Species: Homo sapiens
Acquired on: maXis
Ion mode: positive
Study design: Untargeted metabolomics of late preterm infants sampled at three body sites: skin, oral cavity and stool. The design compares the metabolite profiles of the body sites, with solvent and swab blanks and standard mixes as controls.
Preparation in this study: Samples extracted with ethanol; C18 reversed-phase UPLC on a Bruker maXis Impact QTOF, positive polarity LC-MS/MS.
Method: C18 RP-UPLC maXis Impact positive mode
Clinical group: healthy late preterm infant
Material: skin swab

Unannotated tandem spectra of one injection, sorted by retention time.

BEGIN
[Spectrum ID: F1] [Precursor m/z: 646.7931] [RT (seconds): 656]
[117.0906,0.38] / [174.0745,0.38] / [186.1235,0.30] / [337.1073,0.66] / [371.2438,0.30] / [380.2437,0.39] / [389.2512,0.50] / [409.2700,0.50] / [438.2894,0.38] / [447.2973,1.00]
[467.3093,0.34] / [505.3377,0.47] / [563.3796,0.44] / [621.4266,0.70]
END

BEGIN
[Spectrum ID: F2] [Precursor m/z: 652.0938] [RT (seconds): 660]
[307.1052,0.02] / [337.1064,0.33] / [338.1100,0.09] / [447.2939,0.02] / [621.4300,0.03] / [648.1093,0.07] / [648.4454,0.86] / [648.5304,0.02] / [648.6767,0.03] / [648.7780,1.00]
[649.1139,0.60] / [649.4480,0.22] / [649.7739,0.05] / [650.1110,0.02]
END

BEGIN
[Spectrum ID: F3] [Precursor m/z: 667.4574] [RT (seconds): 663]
[108.0881,0.04] / [331.2076,0.04] / [389.2569,0.04] / [438.2872,0.04] / [447.2929,0.05] / [467.3095,0.06] / [525.3530,0.04] / [563.3840,0.05] / [621.4323,0.06] / [667.4572,1.00]
END

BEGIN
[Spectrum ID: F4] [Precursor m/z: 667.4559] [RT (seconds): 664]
[175.1334,0.04] / [389.2557,0.04] / [409.2747,0.02] / [438.2881,0.03] / [447.2932,0.06] / [467.3177,0.03] / [481.2240,0.03] / [496.3339,0.03] / [496.8393,0.03] / [505.3239,0.03]
[525.3538,0.03] / [563.3854,0.04] / [621.4158,0.04] / [667.4560,1.00]
END

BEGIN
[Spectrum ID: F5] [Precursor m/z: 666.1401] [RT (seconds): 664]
[186.1224,0.48] / [203.0932,0.46] / [313.2051,0.46] / [380.2463,0.53] / [389.2525,0.56] / [409.2629,0.73] / [438.2825,0.67] / [447.3027,0.93] / [467.3120,0.67] / [496.3311,0.82]
[505.3390,1.00] / [554.3751,0.46] / [621.4019,0.47] / [622.4334,0.55]
END

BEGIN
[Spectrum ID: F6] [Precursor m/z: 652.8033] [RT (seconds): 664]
[108.0855,0.13] / [115.0753,0.07] / [117.0916,0.13] / [137.1060,0.06] / [175.1352,0.07] / [337.1065,1.00] / [338.1121,0.20] / [389.2538,0.07] / [503.3172,0.06] / [505.3358,0.09]
[621.4299,0.07] / [649.1127,0.10] / [649.4438,0.20] / [649.7775,0.08]
END

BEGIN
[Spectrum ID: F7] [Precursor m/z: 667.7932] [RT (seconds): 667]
[117.0910,0.03] / [351.2274,0.02] / [380.2502,0.02] / [389.2528,0.03] / [409.2703,0.04] / [438.2914,0.04] / [438.7931,0.03] / [447.2952,0.04] / [467.3116,0.04] / [496.3309,0.03]
[505.3376,0.03] / [525.3535,0.02] / [621.4266,0.02] / [667.7919,1.00]
END

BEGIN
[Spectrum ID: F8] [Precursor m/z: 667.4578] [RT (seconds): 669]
[117.0902,0.03] / [175.1344,0.02] / [380.2488,0.02] / [389.2529,0.04] / [409.2706,0.03] / [438.2933,0.02] / [447.2954,0.04] / [467.3091,0.04] / [467.8125,0.02] / [496.3326,0.03]
[505.3393,0.03] / [563.3814,0.04] / [621.4191,0.03] / [667.4570,1.00]
END

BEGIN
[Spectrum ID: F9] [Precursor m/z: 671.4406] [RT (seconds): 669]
[209.0316,0.02] / [286.8827,0.03] / [363.1260,0.02] / [389.2563,0.02] / [505.3318,0.02] / [621.4222,0.03] / [667.4573,0.08] / [667.7933,0.74] / [668.1251,1.00] / [668.2814,0.02]
[668.4599,0.53] / [668.7916,0.18] / [669.1328,0.07] / [669.4404,0.03]
END

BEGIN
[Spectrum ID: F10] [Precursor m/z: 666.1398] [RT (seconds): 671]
[175.1332,0.41] / [186.1255,0.45] / [313.1993,0.38] / [389.2557,0.65] / [409.2681,0.86] / [409.7671,0.38] / [438.2920,0.47] / [447.2957,0.78] / [467.3093,0.56] / [496.3273,0.48]
[505.3376,0.67] / [525.3540,0.53] / [563.3804,0.70] / [621.4218,1.00]
END

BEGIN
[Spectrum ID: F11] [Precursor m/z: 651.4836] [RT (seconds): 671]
[108.0860,0.32] / [115.0758,0.16] / [117.0919,0.26] / [157.1204,0.15] / [175.1336,0.33] / [186.1220,0.12] / [233.1776,0.16] / [337.1081,1.00] / [338.1092,0.15] / [389.2538,0.16]
[447.2971,0.17] / [505.3376,0.16] / [648.1087,0.15] / [648.4373,0.16]
END

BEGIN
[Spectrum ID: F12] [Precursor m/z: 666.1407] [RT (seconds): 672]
[117.0923,0.66] / [351.2295,0.43] / [380.2497,0.49] / [389.2564,1.00] / [409.2707,0.87] / [409.7703,0.44] / [438.2898,0.85] / [438.7867,0.44] / [447.2941,0.89] / [467.3111,0.90]
[496.3324,0.82] / [505.3360,0.71] / [563.3793,0.79] / [621.4254,0.71]
END

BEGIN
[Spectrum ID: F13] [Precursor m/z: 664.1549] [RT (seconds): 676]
[380.2480,0.59] / [389.2523,0.48] / [409.2695,0.96] / [438.2896,1.00] / [438.7936,0.40] / [447.2977,0.86] / [467.3120,0.63] / [467.8113,0.37] / [495.2697,0.43] / [496.3318,0.49]
[505.3340,0.62] / [525.3521,0.47] / [563.3855,0.47] / [621.4241,0.48]
END

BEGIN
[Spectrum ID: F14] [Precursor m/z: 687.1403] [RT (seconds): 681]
[175.1332,0.03] / [337.1066,0.05] / [380.2508,0.04] / [389.2583,0.03] / [409.2687,0.04] / [438.2934,0.04] / [438.7897,0.04] / [447.2979,0.06] / [467.3152,0.05] / [525.8594,0.03]
[563.3833,0.05] / [621.4185,0.03] / [679.4649,0.07] / [687.1384,1.00]
END

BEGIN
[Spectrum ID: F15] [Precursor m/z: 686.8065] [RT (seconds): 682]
[380.2477,0.05] / [389.2562,0.07] / [409.2649,0.05] / [438.2930,0.05] / [438.7945,0.05] / [447.2933,0.07] / [467.3064,0.06] / [496.3369,0.04] / [505.3406,0.08] / [525.3548,0.04]
[563.3835,0.05] / [621.4286,0.05] / [679.4652,0.07] / [686.8043,1.00]
END

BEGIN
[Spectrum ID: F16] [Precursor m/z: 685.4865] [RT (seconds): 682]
[117.0908,0.73] / [157.1042,0.41] / [175.1363,0.52] / [186.1256,0.43] / [380.2512,0.68] / [389.2593,0.51] / [438.2947,0.47] / [447.2961,0.95] / [467.3054,0.47] / [467.8149,0.46]
[496.8344,0.43] / [505.3384,0.91] / [555.3775,0.41] / [679.4666,1.00]
END

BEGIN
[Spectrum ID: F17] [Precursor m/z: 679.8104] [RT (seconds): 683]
[117.0925,0.11] / [186.1272,0.11] / [233.1737,0.15] / [337.1063,0.50] / [365.1387,1.00] / [366.1403,0.15] / [389.2538,0.16] / [438.2887,0.12] / [447.2929,0.16] / [467.3106,0.18]
[496.8293,0.11] / [505.3426,0.14] / [525.3514,0.12] / [677.4632,0.14]
END

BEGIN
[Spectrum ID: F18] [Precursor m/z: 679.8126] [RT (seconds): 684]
[117.0902,0.18] / [337.1047,0.34] / [338.1085,0.14] / [365.1384,1.00] / [366.1415,0.22] / [389.2567,0.18] / [409.2739,0.13] / [438.2888,0.28] / [447.2957,0.24] / [467.3110,0.26]
[505.3377,0.17] / [621.4207,0.13] / [677.4114,0.15] / [677.4506,0.13]
END

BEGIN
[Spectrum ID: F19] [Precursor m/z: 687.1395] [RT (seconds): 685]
[117.0920,0.04] / [351.2295,0.03] / [380.2501,0.03] / [389.2523,0.04] / [409.2711,0.04] / [438.2873,0.05] / [447.2988,0.05] / [467.3122,0.03] / [496.3367,0.05] / [505.3361,0.05]
[563.3770,0.04] / [621.4231,0.04] / [679.4658,0.04] / [687.1400,1.00]
END

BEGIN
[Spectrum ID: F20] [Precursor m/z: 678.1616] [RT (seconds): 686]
[117.0905,0.14] / [337.1091,0.55] / [351.2275,0.17] / [365.1402,1.00] / [366.1423,0.17] / [380.2491,0.16] / [389.2577,0.17] / [409.2698,0.23] / [438.2888,0.23] / [438.7941,0.20]
[447.2967,0.23] / [467.3117,0.39] / [496.8343,0.17] / [505.3463,0.13]
END

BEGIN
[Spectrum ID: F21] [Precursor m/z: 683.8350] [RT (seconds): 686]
[117.0917,0.46] / [380.2507,0.53] / [389.2519,0.67] / [409.2697,0.71] / [409.7726,0.63] / [438.2908,1.00] / [438.7896,0.54] / [447.2950,0.91] / [467.3116,0.77] / [496.3319,0.57]
[525.3534,0.47] / [563.3796,0.87] / [621.4273,0.54] / [679.4645,0.88]
END

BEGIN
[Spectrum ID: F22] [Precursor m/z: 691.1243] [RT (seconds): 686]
[203.0885,0.02] / [447.2921,0.03] / [505.3358,0.03] / [599.3084,0.02] / [621.4241,0.03] / [655.3505,0.04] / [679.4613,0.02] / [686.8029,0.02] / [687.1382,0.11] / [687.4729,1.00]
[687.8092,0.64] / [688.1446,0.32] / [688.4764,0.10] / [688.8207,0.04]
END

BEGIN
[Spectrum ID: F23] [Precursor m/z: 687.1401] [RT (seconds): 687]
[351.2285,0.04] / [380.2457,0.04] / [389.2519,0.04] / [409.2681,0.05] / [438.2879,0.04] / [447.2965,0.05] / [467.3126,0.06] / [467.8154,0.03] / [496.3325,0.04] / [505.3368,0.04]
[563.3768,0.04] / [621.4216,0.03] / [679.4640,0.05] / [687.1392,1.00]
END

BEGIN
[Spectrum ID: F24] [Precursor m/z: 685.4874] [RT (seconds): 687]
[117.0920,0.57] / [186.1251,0.68] / [380.2508,0.72] / [389.2522,0.73] / [409.2679,0.86] / [438.2892,0.95] / [447.2964,0.90] / [467.3099,0.86] / [467.8090,0.65] / [496.3320,0.66]
[505.3324,0.79] / [563.3793,0.83] / [621.4243,1.00] / [679.4621,0.76]
END

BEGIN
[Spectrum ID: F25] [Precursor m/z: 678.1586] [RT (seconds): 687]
[337.1062,0.55] / [365.1393,1.00] / [366.1418,0.24] / [380.2473,0.29] / [389.2536,0.29] / [409.2694,0.36] / [438.2888,0.32] / [447.2952,0.31] / [467.3138,0.42] / [467.8141,0.21]
[496.3336,0.37] / [505.3369,0.20] / [525.3608,0.20] / [621.4222,0.20]
END

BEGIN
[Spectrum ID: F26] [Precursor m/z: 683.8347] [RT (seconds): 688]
[117.0920,0.42] / [380.2478,0.43] / [389.2535,0.55] / [409.2718,1.00] / [409.7718,0.44] / [438.2918,0.72] / [447.2952,0.80] / [467.3088,0.46] / [496.3287,0.56] / [505.3361,0.74]
[563.3806,0.42] / [621.4167,0.42] / [679.4631,0.69] / [680.4650,0.36]
END

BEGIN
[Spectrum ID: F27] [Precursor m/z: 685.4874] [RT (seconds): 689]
[117.0918,0.57] / [380.2469,0.82] / [389.2550,0.99] / [409.2682,0.87] / [409.7705,0.50] / [438.2892,0.79] / [438.7928,0.62] / [447.2952,0.97] / [467.3116,0.80] / [467.8113,0.49]
[496.3340,0.65] / [505.3375,1.00] / [621.4208,0.85] / [679.4631,0.88]
END

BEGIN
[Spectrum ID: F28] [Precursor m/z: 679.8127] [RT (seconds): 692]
[186.1234,0.23] / [337.1059,0.28] / [365.1376,1.00] / [380.2519,0.25] / [389.2511,0.35] / [409.2672,0.29] / [438.2898,0.46] / [447.2946,0.26] / [467.3120,0.30] / [467.8112,0.30]
[496.3348,0.36] / [505.3386,0.21] / [525.3493,0.23] / [563.3836,0.32]
END

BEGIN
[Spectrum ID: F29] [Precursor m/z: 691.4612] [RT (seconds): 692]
[117.0904,0.05] / [203.0939,0.05] / [249.0628,0.07] / [290.1591,0.04] / [423.1890,0.05] / [505.3437,0.06] / [597.3235,0.05] / [679.4594,0.09] / [687.4719,0.13] / [687.8056,1.00]
[688.1388,0.64] / [688.4751,0.23] / [688.8143,0.12] / [691.4572,0.05]
END

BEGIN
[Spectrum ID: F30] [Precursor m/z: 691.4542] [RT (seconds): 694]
[174.0745,0.07] / [203.0951,0.05] / [249.0542,0.04] / [307.0962,0.04] / [365.1462,0.05] / [505.3489,0.04] / [563.3779,0.04] / [679.4663,0.04] / [687.1360,0.05] / [687.4735,0.17]
[687.8085,1.00] / [688.1400,0.55] / [688.4741,0.24] / [688.8141,0.05]
END
